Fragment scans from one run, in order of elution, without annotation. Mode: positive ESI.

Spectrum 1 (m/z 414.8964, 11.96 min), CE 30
strong (>30%): 136.940
medium (5-30%): 218.943
weak (<5%): 234.917

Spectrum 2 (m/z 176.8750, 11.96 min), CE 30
strong (>30%): 176.875

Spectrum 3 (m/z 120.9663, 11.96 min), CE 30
strong (>30%): 52.245 54.399 54.710 92.438 93.383 102.621 104.198 116.951

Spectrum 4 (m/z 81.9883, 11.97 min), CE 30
strong (>30%): 56.121 67.372 70.724 74.585

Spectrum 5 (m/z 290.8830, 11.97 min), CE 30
strong (>30%): 94.930

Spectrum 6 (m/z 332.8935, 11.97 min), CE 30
strong (>30%): 136.940

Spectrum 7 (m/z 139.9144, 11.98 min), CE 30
strong (>30%): 66.325 74.662 80.606 84.959 98.976

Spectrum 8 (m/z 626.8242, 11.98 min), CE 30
strong (>30%): 136.940 234.917

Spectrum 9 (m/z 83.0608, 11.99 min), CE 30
strong (>30%): 83.061
medium (5-30%): 56.050
weak (<5%): 51.910 66.959 71.022

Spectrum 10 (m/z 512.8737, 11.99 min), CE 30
strong (>30%): 136.940
medium (5-30%): 218.943 234.917

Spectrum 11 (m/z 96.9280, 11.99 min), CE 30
strong (>30%): 96.928
weak (<5%): 56.050 59.081 75.976 80.014

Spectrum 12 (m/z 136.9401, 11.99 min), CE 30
strong (>30%): 52.513 60.854 82.561 86.377 93.865 94.959 101.947 122.538 124.191 133.668

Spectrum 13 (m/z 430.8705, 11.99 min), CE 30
strong (>30%): 136.940
medium (5-30%): 234.917

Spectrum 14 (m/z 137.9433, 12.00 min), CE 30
strong (>30%): 58.024 65.908 82.947

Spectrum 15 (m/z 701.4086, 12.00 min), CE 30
strong (>30%): 701.408
medium (5-30%): 63.009 101.952 214.151 224.773 315.664 334.230 487.679

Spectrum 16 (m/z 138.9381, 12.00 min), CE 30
strong (>30%): 56.903 59.080 100.867 121.118

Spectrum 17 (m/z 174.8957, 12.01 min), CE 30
strong (>30%): 174.896
medium (5-30%): 156.885
weak (<5%): 56.004 64.003 135.123

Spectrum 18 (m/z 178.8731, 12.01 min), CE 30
strong (>30%): 178.873
weak (<5%): 179.064

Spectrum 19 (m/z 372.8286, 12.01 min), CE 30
strong (>30%): 176.875

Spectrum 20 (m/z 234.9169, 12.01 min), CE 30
strong (>30%): 136.940

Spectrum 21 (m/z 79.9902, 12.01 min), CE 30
strong (>30%): 51.596 70.793 73.471 74.538 75.432

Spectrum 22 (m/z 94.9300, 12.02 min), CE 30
strong (>30%): 94.930
weak (<5%): 56.133 66.293 81.374

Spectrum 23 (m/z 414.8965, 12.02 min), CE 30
strong (>30%): 136.940
medium (5-30%): 218.943

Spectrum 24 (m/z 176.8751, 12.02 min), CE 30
strong (>30%): 176.875

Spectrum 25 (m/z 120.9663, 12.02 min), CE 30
strong (>30%): 75.031 85.891 99.865 116.097

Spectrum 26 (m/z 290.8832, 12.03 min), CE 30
strong (>30%): 94.930

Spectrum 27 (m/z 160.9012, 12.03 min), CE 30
strong (>30%): 160.901

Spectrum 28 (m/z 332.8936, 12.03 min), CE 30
strong (>30%): 136.940

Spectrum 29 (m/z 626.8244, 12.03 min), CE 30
strong (>30%): 136.940 234.917

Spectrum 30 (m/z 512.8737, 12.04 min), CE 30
strong (>30%): 136.940
medium (5-30%): 218.943 234.917

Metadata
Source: Mus musculus
MS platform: Thermo Q Exactive HF-X Orbitrap
Genotype: wild type
Extract: acetonitrile/methanol/water 4/4/2
Material: Liver
Method: HILIC positive mode
Treatment: fed (control)
Title: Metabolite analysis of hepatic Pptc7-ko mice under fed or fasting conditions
